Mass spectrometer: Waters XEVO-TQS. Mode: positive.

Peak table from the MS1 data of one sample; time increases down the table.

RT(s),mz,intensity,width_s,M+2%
872,119.009,6.3e5,22,-
872,231.367,4.7e5,22,-
872,493.254,3.9e5,51,-
875,119.842,9.2e5,22,-
875,166.578,6.6e5,28,-
875,120.290,5.4e5,41,-
875,432.570,4.6e5,41,-
879,395.186,1.5e6,22,-
879,118.497,1.2e6,16,-
879,166.962,9.9e5,51,-
885,422.200,1.7e6,16,-
885,278.997,8.1e5,22,-
885,268.690,6.3e5,25,-
888,421.880,1.4e6,22,-
888,395.058,1.3e6,28,-
891,395.250,2.7e6,25,-
891,515.018,1.8e6,25,-
894,269.074,4.2e6,19,-
894,269.138,3.9e6,22,-
894,269.266,3.8e6,13,-
894,268.882,3.7e6,19,-
894,269.394,3.0e6,19,-
898,269.202,1.7e6,35,-
898,422.328,1.7e6,13,-
901,251.085,3.1e6,99,-
901,268.754,1.6e6,38,-
901,421.944,1.6e6,25,-
901,422.264,1.4e6,22,-
901,422.008,1.2e6,19,-
901,166.834,9.9e5,28,-
904,252.557,2.8e6,90,-
904,252.429,2.1e6,42,-
904,252.045,1.4e6,22,-
904,271.891,1.3e6,19,-
907,250.893,4.3e6,68,-
907,253.133,3.1e6,74,-
907,251.149,3.0e6,64,-
907,374.125,1.8e6,16,-
910,345.830,4.8e6,13,-
910,252.941,3.7e6,45,-
910,240.458,3.6e6,13,-
910,178.550,3.3e6,74,-
910,252.877,3.0e6,106,-
910,374.445,2.5e6,13,-
910,374.381,2.5e6,16,-
910,180.535,2.1e6,23,-
910,269.010,1.9e6,55,-
910,178.486,1.9e6,36,-
910,374.317,1.9e6,19,-
910,346.855,1.8e6,26,-
910,181.431,1.8e6,19,-
910,373.805,1.5e6,19,-
910,167.218,1.2e6,38,-
913,362.346,4.1e6,23,-
913,162.097,3.9e6,74,-
913,362.410,3.4e6,14,-
913,239.946,3.1e6,16,-
913,268.370,3.1e6,42,-
913,163.825,3.0e6,26,-
913,117.601,2.7e6,68,-
913,250.509,2.4e6,90,-
913,253.197,2.2e6,90,-
913,347.239,1.9e6,13,-
917,162.289,3.8e6,49,-
917,362.474,3.2e6,14,-
917,362.090,3.1e6,26,-
917,362.218,3.0e6,23,-
917,163.953,3.0e6,52,-
917,361.834,3.0e6,20,-
917,362.538,3.0e6,14,-
917,361.898,2.9e6,17,-
917,361.962,2.9e6,20,-
917,362.154,2.5e6,33,-
917,161.520,2.4e6,58,-
917,362.666,2.1e6,23,-
917,250.445,1.9e6,36,-
917,268.434,1.8e6,20,-
920,117.665,5.2e6,39,-
920,161.969,4.5e6,45,-
920,162.033,4.4e6,58,-
920,161.713,4.3e6,42,-
920,162.161,4.2e6,52,-
920,118.433,4.2e6,49,-
920,362.026,3.7e6,14,-
920,722.087,3.6e6,30,-
920,268.306,3.4e6,80,-
920,250.765,3.4e6,58,-
920,144.683,3.2e6,36,-
920,251.021,3.1e6,83,-
920,164.017,3.0e6,26,-
920,356.585,2.9e6,87,-
920,181.367,2.9e6,55,-
920,163.889,2.5e6,39,-
920,147.051,1.9e6,42,-
920,278.933,1.4e6,20,-
924,721.063,4.9e6,14,-
924,720.999,4.8e6,14,-
924,721.511,4.6e6,14,-
924,720.871,4.1e6,14,-
924,722.215,3.9e6,17,-
924,162.353,3.4e6,52,-
924,161.584,3.3e6,45,-
924,252.749,2.8e6,77,-
924,250.637,2.7e6,90,-
924,191.995,2.6e6,20,-
924,145.195,2.5e6,52,-
924,164.145,2.4e6,55,-
924,163.697,2.3e6,52,-
924,251.213,2.3e6,93,-
924,164.273,2.1e6,23,-
924,253.261,2.0e6,64,-
924,312.158,1.3e6,30,-
927,162.225,3.9e6,61,-
927,179.382,3.1e6,90,-
927,163.761,2.1e6,58,-
927,179.447,2.0e6,52,-
927,340.005,1.9e6,33,-
927,340.133,1.9e6,23,-
927,146.987,1.8e6,33,-
927,177.782,1.5e6,13,-
927,278.741,1.5e6,33,-
930,161.841,4.7e6,33,-
930,253.069,3.6e6,80,-
930,253.005,3.6e6,64,-
930,164.209,3.4e6,20,-
930,252.685,3.0e6,74,-
930,339.941,2.4e6,61,-
930,269.394,2.4e6,54,-
930,341.669,2.1e6,58,-
930,144.555,1.8e6,16,-
930,124.259,1.5e6,42,-
934,161.905,4.9e6,42,-
934,250.701,4.0e6,80,-
934,177.974,2.4e6,13,-
934,513.353,2.1e6,30,-
934,271.763,2.0e6,45,-
934,272.083,2.0e6,52,-
934,312.094,1.7e6,19,-
934,313.694,1.7e6,28,-
934,146.859,1.5e6,45,-
934,535.053,1.3e6,35,-
934,760.491,1.3e6,38,-
937,178.102,4.0e6,30,-
937,178.294,3.2e6,19,-
937,178.230,3.1e6,16,-
937,178.166,2.9e6,13,-
937,341.989,2.6e6,19,-
937,178.358,2.5e6,13,-
937,252.493,2.4e6,90,-
937,667.104,2.2e6,23,-
937,367.980,1.9e6,19,-
937,787.822,1.8e6,41,-
937,513.993,1.7e6,16,-
937,514.313,1.6e6,22,-
940,270.290,3.3e6,87,-
940,267.474,3.2e6,74,-
940,667.488,2.8e6,61,-
940,601.367,2.7e6,38,-
940,601.623,2.4e6,41,-
940,341.861,2.4e6,41,-
940,272.019,2.3e6,38,-
940,339.877,2.2e6,55,-
940,579.476,2.1e6,51,-
940,700.196,1.5e6,16,-
943,267.410,2.6e6,68,-
943,601.431,2.3e6,41,-
943,645.918,2.2e6,44,-
943,804.335,2.0e6,41,-
943,341.605,2.0e6,55,-
943,145.259,1.8e6,55,-
943,342.053,1.8e6,41,-
943,123.811,1.8e6,42,-
943,832.818,1.6e6,28,-
943,339.557,1.5e6,19,-
943,789.230,1.4e6,35,-
946,270.226,4.5e6,112,-
946,358.633,4.0e6,118,-
946,250.829,3.0e6,90,-
946,788.718,2.7e6,28,-
946,623.643,2.6e6,51,-
946,252.621,2.6e6,93,-
946,357.097,2.4e6,63,-
946,645.022,2.0e6,28,-
946,339.749,2.0e6,58,-
946,645.854,2.0e6,38,-
946,645.790,1.9e6,47,-
946,624.027,1.9e6,38,-
946,624.283,1.9e6,19,-
946,491.013,1.7e6,22,-
946,700.388,1.6e6,28,-
946,271.571,1.5e6,19,-
946,535.565,1.4e6,22,-
949,359.018,5.0e6,92,-
949,269.522,4.4e6,96,-
949,269.458,3.3e6,96,-
949,358.441,3.2e6,44,-
949,252.813,3.0e6,87,-
949,270.354,2.3e6,77,-
949,163.633,2.3e6,52,-
949,271.827,2.0e6,64,-
949,491.461,2.0e6,38,-
949,356.393,2.0e6,54,-
949,271.699,1.9e6,28,-
949,339.813,1.6e6,36,-
949,760.299,1.4e6,28,-
949,268.818,1.3e6,22,-
953,268.242,5.1e6,90,-
953,356.905,3.0e6,74,-
953,535.373,2.6e6,35,-
953,513.289,2.3e6,22,-
953,689.251,2.3e6,22,-
953,600.983,2.0e6,32,-
953,271.955,1.9e6,74,-
953,833.202,1.8e6,32,-
953,689.379,1.7e6,28,-
953,789.166,1.5e6,32,-
953,666.912,1.3e6,28,-
956,358.377,2.6e6,74,-
956,557.393,2.1e6,32,-
956,357.161,2.0e6,38,-
956,744.105,1.9e6,58,-
956,804.527,1.8e6,22,-
956,447.485,1.7e6,47,-
956,689.571,1.6e6,25,-
956,833.074,1.4e6,22,-
959,356.521,3.0e6,44,-
959,689.635,2.0e6,25,-
959,124.067,2.0e6,55,-
959,645.085,1.9e6,25,-
959,341.733,1.8e6,44,-
959,344.038,1.7e6,19,-
959,700.324,1.4e6,32,-
962,789.102,2.2e6,41,-
962,804.463,2.2e6,41,-
962,447.549,2.0e6,28,-
962,645.149,2.0e6,51,-
962,832.754,1.9e6,16,-
962,491.397,1.9e6,22,-
962,788.846,1.7e6,38,-
962,789.486,1.6e6,25,-
962,804.271,1.5e6,38,-
962,579.220,1.4e6,19,-
965,356.969,3.2e6,77,-
965,356.713,3.2e6,68,-
965,788.974,2.3e6,28,-
965,623.963,2.1e6,25,-
965,623.707,2.1e6,68,-
965,644.829,2.0e6,32,-
968,550.224,4.1e6,25,-
968,645.662,3.1e6,19,-
968,550.544,2.2e6,16,-
968,550.160,2.1e6,19,-
971,358.505,3.6e6,60,-
971,550.287,3.0e6,25,-
971,550.736,3.0e6,22,-
971,623.002,2.0e6,51,-
971,668.000,1.9e6,44,-
975,359.082,4.9e6,115,-
975,358.890,4.9e6,128,-
975,358.761,4.4e6,134,-
975,359.210,4.3e6,82,-
975,358.569,4.2e6,74,-
975,667.808,3.5e6,38,-
975,356.841,3.4e6,57,-
975,804.079,2.2e6,28,-
975,550.095,2.1e6,22,-
975,601.111,1.8e6,47,-
981,358.697,4.7e6,96,-
984,796.335,4.6e6,16,-
984,810.160,4.6e6,16,-
984,810.800,4.4e6,13,-
984,796.591,4.3e6,16,-
984,810.352,4.0e6,22,-
984,810.096,3.9e6,22,-
984,796.527,3.4e6,16,-
984,796.399,3.3e6,16,-
984,811.312,3.2e6,16,-
987,810.544,5.2e6,22,-
987,358.953,4.8e6,125,-
987,810.480,4.5e6,22,-
987,810.672,4.5e6,19,-
987,824.689,4.5e6,38,-
987,824.177,4.4e6,13,-
987,336.740,4.0e6,89,-
987,645.533,3.9e6,32,-
987,796.655,3.9e6,16,-
987,810.608,3.9e6,28,-
987,338.020,3.9e6,28,-
987,810.416,3.8e6,22,-
987,824.817,3.7e6,16,-
987,825.265,3.6e6,16,-
987,551.312,3.4e6,35,-
987,810.736,3.3e6,19,-
987,551.056,3.2e6,28,-
987,667.296,3.1e6,57,-
990,824.369,4.8e6,28,-
990,623.515,4.7e6,47,-
990,824.881,4.4e6,19,-
990,824.561,4.1e6,22,-
990,408.117,4.1e6,25,-
990,331.683,4.1e6,28,-
990,824.113,4.0e6,13,-
990,601.623,3.8e6,35,-
990,824.945,3.6e6,22,-
990,667.616,3.5e6,44,-
990,825.393,3.5e6,22,-
990,363.883,3.2e6,25,-
990,359.274,3.1e6,19,-
990,744.169,3.0e6,35,-
990,810.224,2.8e6,28,-
994,824.497,5.0e6,22,-
994,358.825,4.9e6,114,-
994,336.804,4.4e6,155,-
994,153.134,4.1e6,47,-
994,337.380,4.0e6,92,-
994,359.146,3.9e6,79,-
994,601.495,3.1e6,41,-
994,832.562,3.1e6,38,-
994,408.181,3.0e6,41,-
994,825.329,2.9e6,25,-
994,825.649,2.9e6,13,-
994,601.944,2.8e6,25,-
994,831.922,2.8e6,28,-
997,824.433,5.1e6,25,-
997,158.191,5.0e6,117,-
997,824.753,4.7e6,22,-
997,623.579,3.9e6,60,-
997,667.360,3.7e6,35,-
997,276.116,3.4e6,32,-
997,338.212,3.3e6,19,-
997,579.412,2.9e6,47,-
997,171.316,2.8e6,22,-
997,689.315,2.8e6,38,-
1000,138.728,4.9e6,117,-
1000,623.451,4.0e6,35,-
1000,645.214,3.7e6,54,-
1000,337.956,3.2e6,35,-
1003,337.316,5.1e6,168,-
1003,158.255,4.8e6,63,-
1003,198.589,4.6e6,82,-
1003,157.743,4.6e6,82,-
1003,667.744,3.1e6,63,-
1003,408.053,2.7e6,22,-
1006,645.406,5.1e6,66,-
1006,336.996,4.8e6,149,-
1006,181.751,3.4e6,28,-
1006,138.664,3.4e6,28,-
1006,336.612,3.3e6,38,-
1006,145.387,3.2e6,44,-
1006,200.701,3.2e6,19,-
1006,153.966,2.9e6,16,-
1006,645.022,2.8e6,22,-
1009,183.032,4.8e6,98,-
1009,201.086,4.3e6,66,-
1009,200.829,4.0e6,35,-
1009,148.972,3.6e6,25,-
1009,200.958,3.5e6,82,-
1009,142.250,3.3e6,47,-
1009,153.902,3.2e6,19,-
1009,275.348,3.2e6,25,-
1009,623.835,3.0e6,28,-
1009,123.107,2.7e6,32,-
1013,180.599,4.5e6,44,-
1013,183.352,4.5e6,44,-
1013,645.278,4.0e6,54,-
1013,364.011,3.9e6,63,-
1013,149.100,3.2e6,47,-
1013,164.017,2.7e6,25,-
1016,157.679,5.1e6,85,-
1016,157.935,4.7e6,108,-
1016,111.198,4.7e6,57,-
1016,180.663,4.6e6,168,-
1016,184.120,4.3e6,44,-
1016,155.054,3.8e6,32,-
1016,331.683,3.4e6,13,-
1016,363.819,3.4e6,63,-
1016,166.898,3.2e6,60,-
1019,182.904,5.1e6,146,-
1019,157.615,4.2e6,32,-
1019,181.943,4.1e6,44,-
1019,154.862,4.0e6,32,-
1019,111.070,3.7e6,22,-
1019,295.065,3.3e6,19,-
1019,59.979,3.1e6,16,-
1022,141.930,4.5e6,108,-
1022,295.193,3.3e6,38,-
1022,148.716,3.3e6,16,-
1025,164.786,4.1e6,60,-
1025,146.539,4.0e6,51,-
1025,363.947,3.8e6,70,-
1025,183.992,3.6e6,44,-
1025,153.838,3.6e6,22,-
1028,110.942,4.3e6,57,-
1028,201.214,3.7e6,66,-
1028,59.850,3.3e6,28,-
1028,354.216,3.2e6,44,-
1028,171.252,3.1e6,22,-
1032,364.075,4.6e6,123,-
1032,142.058,4.3e6,92,-
1032,201.022,3.7e6,44,-
